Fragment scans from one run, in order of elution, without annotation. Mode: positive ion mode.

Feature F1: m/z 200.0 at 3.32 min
high, over 25%: 52.6	121.0	127.5	137.0	139.0	157.0	159.0	167.0	175.0	177.0	178.0 | mid, 5 to 25%: 119.0	153.0	158.0

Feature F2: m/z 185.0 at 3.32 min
high, over 25%: 48.9	89.0	105.0	116.0	125.0	126.0	127.0	134.0	137.0	143.0	156.0	164.0	173.0	182.0

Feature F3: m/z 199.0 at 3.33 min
high, over 25%: 54.0	86.8	117.8	121.0	123.0	139.0	140.0	141.0	157.0	158.0	159.0	175.0	177.0	198.9

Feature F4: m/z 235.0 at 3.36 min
high, over 25%: 82.2	84.8	132.0	168.9	175.0	177.9	180.9	195.9	198.9	208.9	216.9	217.9	227.9	235.0

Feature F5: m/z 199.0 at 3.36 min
high, over 25%: 53.5	53.9	104.9	121.0	122.9	138.9	140.0	141.0	153.0	157.0	159.0	168.9	175.0	193.0

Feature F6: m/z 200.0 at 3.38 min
high, over 25%: 78.0	83.2	86.9	88.4	121.0	122.9	139.0	139.9	141.0	157.0	159.0	175.0	176.0	177.0

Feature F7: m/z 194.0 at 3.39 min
high, over 25%: 88.9	102.0	116.9	119.0	134.9	138.9	157.0	158.0	159.0	160.9	163.4	168.9	176.9	183.0

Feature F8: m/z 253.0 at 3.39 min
high, over 25%: 118.9	134.7	180.9	182.9	191.4	194.9	198.9	199.4	216.9	228.9	234.9	236.0	236.9	253.0

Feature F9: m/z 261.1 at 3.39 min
high, over 25%: 50.1	111.0	124.5	135.9	136.9	162.1	198.9	212.9	216.9	230.9	236.9	239.0	246.9	261.1

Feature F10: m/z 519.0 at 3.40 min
high, over 25%: 83.9	176.0	179.9	339.5	352.9	354.9	377.8	384.9	395.5	396.0	421.9	424.5	442.5	453.7

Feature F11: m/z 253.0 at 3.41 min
high, over 25%: 180.9	198.9	208.9	216.9	231.4	235.0	236.9	253.0 | mid, 5 to 25%: 93.5	156.0	158.9	200.9	213.9	232.9

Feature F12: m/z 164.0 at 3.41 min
high, over 25%: 75.6	89.0	89.9	98.0	116.9	125.0	125.5	127.9	134.0	134.2	135.9	143.0	155.0	164.0

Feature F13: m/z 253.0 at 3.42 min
high, over 25%: 198.9	216.9	234.9	240.9 | mid, 5 to 25%: 144.0	157.0	180.9	182.9	198.9	200.9	230.9	236.0	237.0	253.0

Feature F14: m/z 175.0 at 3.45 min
high, over 25%: 89.0	98.0	116.0	116.9	121.0	121.8	127.9	134.9	138.9	141.0	157.0	158.0	173.5	175.0

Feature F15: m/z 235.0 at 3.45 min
high, over 25%: 132.9	134.9	148.0	157.0	160.9	168.9	182.9	198.6	198.9	200.9	206.0	216.9	233.4	235.0

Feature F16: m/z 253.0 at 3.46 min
high, over 25%: 51.7	164.4	173.6	195.9	198.9	200.9	203.9	210.9	216.9	231.4	235.0	235.9	236.0	252.9

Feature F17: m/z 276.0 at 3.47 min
high, over 25%: 216.9	235.0 | mid, 5 to 25%: 89.3	116.9	163.1	194.9	198.9	199.4	211.9	212.9	216.0	216.4	236.0	236.9

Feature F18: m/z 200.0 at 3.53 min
high, over 25%: 46.8	95.6	121.0	139.0	141.0	142.0	157.0	157.6	168.9	169.0	175.0	177.0	192.0	195.0

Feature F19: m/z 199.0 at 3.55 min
high, over 25%: 48.0	116.9	121.0	123.0	130.2	133.9	134.9	139.0	141.0	157.0	159.0	171.0	175.0	177.0

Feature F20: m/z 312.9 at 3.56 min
high, over 25%: 86.6	124.9	194.5	206.9	209.4	223.9	238.9	246.9	263.9	264.4	276.9	277.9	278.9	294.9

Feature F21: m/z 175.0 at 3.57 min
high, over 25%: 73.5	89.5	116.5	123.0	134.0	138.3	139.0	141.0	144.0	152.9	156.7	157.0	159.0	175.0

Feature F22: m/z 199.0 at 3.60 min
high, over 25%: 45.7	79.5	85.6	101.8	122.9	141.0	142.0	152.9	157.0	159.0	173.0	175.0	177.0	178.9

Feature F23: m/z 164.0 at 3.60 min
high, over 25%: 89.0	107.0	119.9	130.5	134.0	140.0	142.9 | mid, 5 to 25%: 89.5	98.0	110.0	118.9	125.0	135.0	136.9

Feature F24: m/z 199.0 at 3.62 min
high, over 25%: 120.9	122.9	125.9	138.9	141.0	157.0	159.0	159.0	162.9	175.0	175.9	176.0	177.0	193.0

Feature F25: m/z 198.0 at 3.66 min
high, over 25%: 74.2	117.1	121.0	134.9	139.0	141.0	157.0	175.0	177.0 | mid, 5 to 25%: 124.0	142.0	147.0	152.9	169.0

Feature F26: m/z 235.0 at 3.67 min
high, over 25%: 59.9	81.9	98.1	106.2	116.0	134.0	135.0	155.9	191.9	201.1	217.9	219.9	234.9	235.0

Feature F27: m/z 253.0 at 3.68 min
high, over 25%: 128.9	180.9	198.9	216.9	234.9 | mid, 5 to 25%: 78.5	151.0	174.9	181.9	182.9	217.9	229.2	238.1	242.9

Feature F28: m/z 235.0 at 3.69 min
high, over 25%: 71.5	106.5	130.9	144.8	174.5	180.9	198.9	200.9	204.9	214.9	216.9	231.0	234.9	235.0

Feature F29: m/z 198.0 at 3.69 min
high, over 25%: 99.0	100.5	116.9	121.0	139.0	140.0	141.0	157.0	159.0	167.0	175.0	177.0 | mid, 5 to 25%: 121.0	176.0

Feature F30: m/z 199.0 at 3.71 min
high, over 25%: 61.8	121.0	122.9	138.9	141.0	157.0	158.0	159.0	162.0	169.3	175.0	175.0	176.0	177.0

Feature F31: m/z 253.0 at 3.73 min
high, over 25%: 180.9	198.9	216.9	234.9	236.0	253.0 | mid, 5 to 25%: 56.8	127.4	127.5	167.1	183.9	203.9	205.9	218.9

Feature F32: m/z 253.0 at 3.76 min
high, over 25%: 111.4	139.0	180.9	198.9	200.9	216.9	234.0	234.9	253.0 | mid, 5 to 25%: 134.9	137.0	209.9	218.9	234.7

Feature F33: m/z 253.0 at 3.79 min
high, over 25%: 137.0	175.0	198.9	199.0	205.0	216.9	217.9	234.9 | mid, 5 to 25%: 132.9	152.1	164.0	171.0	200.9	253.0

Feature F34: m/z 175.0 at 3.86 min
high, over 25%: 73.4	104.9	105.5	107.0	116.9	121.0	134.0	135.0	139.0	157.0	158.0	171.0	173.5	175.0

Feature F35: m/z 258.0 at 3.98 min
high, over 25%: 92.6	100.7	142.0	143.0	146.0	166.9	176.4	198.9	214.9	216.9	234.9	235.9	236.9	255.0

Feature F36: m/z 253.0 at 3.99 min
high, over 25%: 198.9	234.9 | mid, 5 to 25%: 59.5	75.6	82.9	121.0	168.9	208.9	216.9	217.9	218.9	230.9	235.9	253.0

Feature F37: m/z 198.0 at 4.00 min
high, over 25%: 47.8	72.4	93.7	98.9	119.0	121.0	139.0	139.0	139.9	141.0	159.0	175.0	176.0	185.9

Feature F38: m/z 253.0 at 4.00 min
high, over 25%: 60.6	72.3	101.0	178.9	198.9	199.9	216.9	229.4	231.4	234.9	239.4	240.4	248.9	252.9

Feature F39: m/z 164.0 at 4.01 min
high, over 25%: 89.4	107.0	115.0	116.0	121.9	125.0	126.9	134.0	134.5	134.9	135.0	136.9	143.0	164.0

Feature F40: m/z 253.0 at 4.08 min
high, over 25%: 198.9	216.9	233.5	235.0	235.0 | mid, 5 to 25%: 79.6	145.0	152.4	155.9	180.9	196.9	200.9	208.9	253.0

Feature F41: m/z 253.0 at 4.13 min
high, over 25%: 109.9	169.9	178.9	181.4	186.4	194.9	198.9	212.9	216.9	217.0	217.9	234.5	234.9	237.0

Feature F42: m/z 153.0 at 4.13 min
high, over 25%: 116.9	117.9	134.9	135.1	153.0

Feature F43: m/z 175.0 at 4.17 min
high, over 25%: 48.8	99.5	105.0	121.0	125.0	126.5	129.5	139.0	140.9	141.8	143.0	157.0	159.0	175.0

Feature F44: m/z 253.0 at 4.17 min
high, over 25%: 198.9	208.9	216.9	231.4	235.0	253.0 | mid, 5 to 25%: 98.0	118.9	123.1	126.3	171.0	182.4	195.9	204.4

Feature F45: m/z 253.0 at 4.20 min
high, over 25%: 85.8	115.4	181.9	193.9	194.9	198.9	199.9	199.9	216.9	223.9	234.9	236.0	236.9	252.9

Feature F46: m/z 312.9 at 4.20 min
high, over 25%: 162.9	200.9	212.5	230.9	234.9	239.9	246.3	250.9	258.9	272.9	273.9	276.9	294.9	312.9

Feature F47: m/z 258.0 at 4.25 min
high, over 25%: 134.0	143.0	158.9	160.8	171.0	180.9	198.9	198.9	200.4	200.9	235.0	236.9	245.1	253.0

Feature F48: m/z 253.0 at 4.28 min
high, over 25%: 65.8	121.5	126.7	180.9	191.9	198.9	199.9	205.9	208.9	216.9	235.0	235.0	237.0	253.0

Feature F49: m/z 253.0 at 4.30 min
high, over 25%: 134.9	166.0	176.9	180.9	193.9	194.9	198.9	213.0	216.9	217.9	221.9	235.0	237.0	239.9

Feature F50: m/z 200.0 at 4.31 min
high, over 25%: 72.0	79.7	111.0	122.9	123.0	139.0	141.0	142.9	143.0	157.0	158.0	159.0	175.0	177.0

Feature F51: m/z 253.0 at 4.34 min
high, over 25%: 59.7	129.0	155.9	180.9	198.9	199.9	200.9	202.9	209.0	216.9	222.4	234.9	236.9	238.9

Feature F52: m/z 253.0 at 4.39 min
high, over 25%: 94.0	139.0	140.6	159.9	176.9	186.4	198.9	208.9	216.9	217.9	235.0	236.9	239.9	253.0

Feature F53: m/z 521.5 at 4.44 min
high, over 25%: 169.0	223.8	228.1	256.9	271.9	285.4	332.8	349.0	373.8	374.8	413.8	416.3	459.8	467.8

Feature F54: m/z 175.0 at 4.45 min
high, over 25%: 134.9	139.0	175.0 | mid, 5 to 25%: 72.0	107.0	112.5	116.0	116.1	120.9	125.0	134.0	135.0	143.0	145.0

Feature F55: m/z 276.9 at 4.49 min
high, over 25%: 134.9	191.9	194.8	198.9	216.9	217.0	217.9	230.9	235.0	269.9 | mid, 5 to 25%: 77.2	212.9	219.9	253.9

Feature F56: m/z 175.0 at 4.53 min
high, over 25%: 95.1	111.0	113.5	122.0	134.0	135.0	139.0	141.0	143.5	153.0	157.0	157.0	159.1	175.0

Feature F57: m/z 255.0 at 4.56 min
high, over 25%: 89.9	94.1	146.9	157.0	162.4	187.9	198.9	198.9	216.9	224.4	232.9	234.9	236.9	252.9

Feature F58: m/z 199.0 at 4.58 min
high, over 25%: 91.4	107.0	121.0	123.0	139.0	141.0	157.0	157.0	159.0	159.0	160.0	175.0	175.0	177.0

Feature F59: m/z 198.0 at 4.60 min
high, over 25%: 116.9	121.0	123.0	124.6	138.9	144.1	147.0	157.0	159.0	164.0	168.9	175.0	177.0	193.0

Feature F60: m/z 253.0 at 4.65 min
high, over 25%: 66.8	143.0	177.9	180.9	185.5	185.9	186.9	198.9	216.9	230.9	234.9	235.9	236.9	253.0

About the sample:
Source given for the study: Actinomyces
Instrument: maXis
Study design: Fractions of extracts from 39 marine-derived actinomycete bacterial strains were analysed by LC-MS for natural product discovery. Solvent blanks are interspersed between samples. No experimental comparison is designed.
Data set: ICBG Stuffs Upload
